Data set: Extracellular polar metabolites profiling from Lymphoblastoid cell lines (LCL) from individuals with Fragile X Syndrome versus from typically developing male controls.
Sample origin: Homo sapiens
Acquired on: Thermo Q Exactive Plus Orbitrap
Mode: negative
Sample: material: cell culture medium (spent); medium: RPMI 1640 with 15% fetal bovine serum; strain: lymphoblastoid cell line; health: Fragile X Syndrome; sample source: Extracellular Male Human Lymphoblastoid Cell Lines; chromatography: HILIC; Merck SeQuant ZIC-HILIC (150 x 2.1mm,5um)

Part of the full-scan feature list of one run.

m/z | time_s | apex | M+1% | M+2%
136.998 | 8 | 7.9e4 | - | -
208.062 | 8 | 5.2e4 | - | -
148.070 | 10 | 4.7e4 | - | -
123.038 | 11 | 5.2e4 | - | -
168.077 | 11 | 4.9e4 | - | -
153.991 | 11 | 4.9e4 | - | -
145.059 | 13 | 5.1e4 | - | -
173.065 | 13 | 4.8e4 | - | -
134.059 | 13 | 4.6e4 | - | -
139.061 | 14 | 9.0e4 | - | -
117.020 | 18 | 2.3e5 | - | -
164.057 | 18 | 6.8e4 | - | -
215.068 | 18 | 6.7e4 | - | -
163.069 | 18 | 6.2e4 | - | -
120.032 | 18 | 5.8e4 | - | -
244.120 | 18 | 5.3e4 | - | -
192.077 | 18 | 5.2e4 | - | -
136.998 | 23 | 7.3e4 | - | -
179.093 | 23 | 4.8e4 | - | -
116.070 | 24 | 4.9e4 | - | -
123.044 | 27 | 4.9e4 | - | -
117.020 | 29 | 2.0e5 | - | -
106.036 | 29 | 7.6e4 | - | -
136.998 | 29 | 7.1e4 | - | -
76.987 | 29 | 6.1e4 | - | -
160.087 | 29 | 5.3e4 | - | -
93.027 | 29 | 5.2e4 | - | -
112.014 | 29 | 4.9e4 | - | -
141.020 | 29 | 4.7e4 | - | -
136.998 | 33 | 7.6e4 | - | -
124.039 | 33 | 4.8e4 | - | -
117.020 | 34 | 1.9e5 | - | -
139.061 | 34 | 5.4e4 | - | -
189.089 | 34 | 5.1e4 | - | -
107.060 | 34 | 5.0e4 | - | -
175.098 | 34 | 4.9e4 | - | -
131.060 | 34 | 4.7e4 | - | -
179.093 | 34 | 4.7e4 | - | -
106.048 | 36 | 8.6e4 | - | -
76.987 | 36 | 6.8e4 | - | -
